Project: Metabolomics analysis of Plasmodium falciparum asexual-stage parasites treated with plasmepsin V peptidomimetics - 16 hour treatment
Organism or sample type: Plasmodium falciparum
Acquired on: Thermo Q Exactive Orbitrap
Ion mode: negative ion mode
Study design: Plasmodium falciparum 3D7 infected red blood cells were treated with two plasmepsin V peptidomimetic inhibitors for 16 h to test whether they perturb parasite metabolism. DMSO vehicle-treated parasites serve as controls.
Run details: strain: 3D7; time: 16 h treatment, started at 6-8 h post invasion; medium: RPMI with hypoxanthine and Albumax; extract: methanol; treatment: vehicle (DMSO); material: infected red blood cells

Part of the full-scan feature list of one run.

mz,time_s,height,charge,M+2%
322.862,1303,5.3e4,-,-
222.930,1305,4.6e4,-,-
256.891,1306,2.0e5,1,-
238.909,1307,5.3e4,-,-
226.896,1308,7.9e4,-,-
340.841,1315,6.7e4,-,-
398.825,1317,1.0e5,-,-
267.007,1318,6.6e4,-,-
279.019,1319,5.9e4,-,-
251.042,1320,4.7e4,-,-
271.023,1321,1.1e5,-,-
189.073,1321,8.1e4,-,-
317.875,1321,6.2e4,-,-
171.075,1321,4.9e4,-,-
408.929,1323,1.0e5,1,-
370.970,1323,5.1e4,-,-
260.874,1324,2.1e5,-,-
158.925,1324,9.0e4,-,-
294.849,1325,8.9e4,-,-
276.839,1325,5.6e4,-,-
146.921,1326,6.3e4,-,-
374.817,1326,4.6e4,-,-
94.993,1353,6.2e4,-,-
219.067,1357,2.2e5,1,-
96.970,1357,2.0e5,-,-
203.089,1357,6.2e4,1,18
285.038,1358,9.2e4,1,12
281.023,1358,6.7e4,-,-
515.330,1358,5.5e4,-,-
264.952,1362,1.6e5,-,-
94.993,1372,6.7e4,-,-
250.948,1381,5.1e4,-,-
94.993,1394,8.8e4,-,-
292.869,1405,5.5e4,-,-
226.896,1406,9.0e4,-,-
120.972,1411,5.6e4,-,-
94.993,1422,9.4e4,-,-
172.971,1423,7.5e4,-,-
96.960,1441,7.0e4,-,-
271.082,1442,7.8e4,-,-
514.327,1442,7.4e4,-,-
347.217,1442,6.9e4,-,-
385.163,1442,6.9e4,-,-
303.030,1442,6.5e4,-,-
213.085,1442,6.0e4,-,-
131.083,1443,1.7e5,1,-
195.087,1443,1.6e5,1,-
295.034,1446,1.0e5,1,-
94.993,1447,8.8e4,-,-
96.970,1451,1.6e5,-,-
96.960,1467,6.5e4,-,-
94.993,1479,9.6e4,-,-
168.961,1489,1.0e5,-,-
96.960,1510,5.5e4,-,-
96.960,1536,4.9e4,-,-
94.993,1549,7.9e4,-,-
134.961,1558,7.4e4,-,-
94.993,1567,7.3e4,-,-
148.962,1576,1.4e5,-,-
164.940,1586,2.2e5,-,-
238.908,1597,1.0e5,-,-
229.888,1598,7.6e4,-,-
222.930,1601,7.8e4,-,-
190.919,1606,2.7e5,-,-
290.867,1607,4.6e4,-,-
249.884,1614,8.4e4,-,-
256.891,1622,2.5e5,-,-
188.955,1624,6.1e4,-,-
282.870,1627,5.3e4,-,-
232.896,1628,1.0e5,-,-
296.884,1630,6.8e4,-,-
302.866,1630,4.9e4,-,-
280.906,1631,5.1e4,1,25
116.929,1632,1.8e5,-,-
252.892,1633,9.9e4,-,-
322.862,1633,8.6e4,-,-
285.878,1633,7.6e4,-,-
180.958,1633,6.5e4,1,18
388.834,1634,7.0e4,-,-
244.905,1634,6.9e4,-,-
362.855,1634,4.8e4,-,-
202.919,1635,7.4e4,-,-
305.875,1635,7.4e4,-,-
338.861,1635,6.0e4,-,-
428.827,1635,4.8e4,-,-
262.907,1636,2.5e5,-,-
235.905,1636,1.6e5,-,-
255.901,1636,1.5e5,-,-
247.912,1636,5.2e4,-,-
227.916,1636,4.8e4,2,-
196.936,1636,4.8e4,-,-
204.914,1636,4.5e4,-,-
246.930,1637,6.3e4,1,17
358.857,1637,4.7e4,-,-
288.887,1639,2.1e5,-,-
308.883,1639,1.3e5,1,-
306.898,1639,1.2e5,-,-
361.866,1639,1.0e5,-,-
394.851,1640,2.8e5,1,-
90.971,1640,2.3e5,-,-
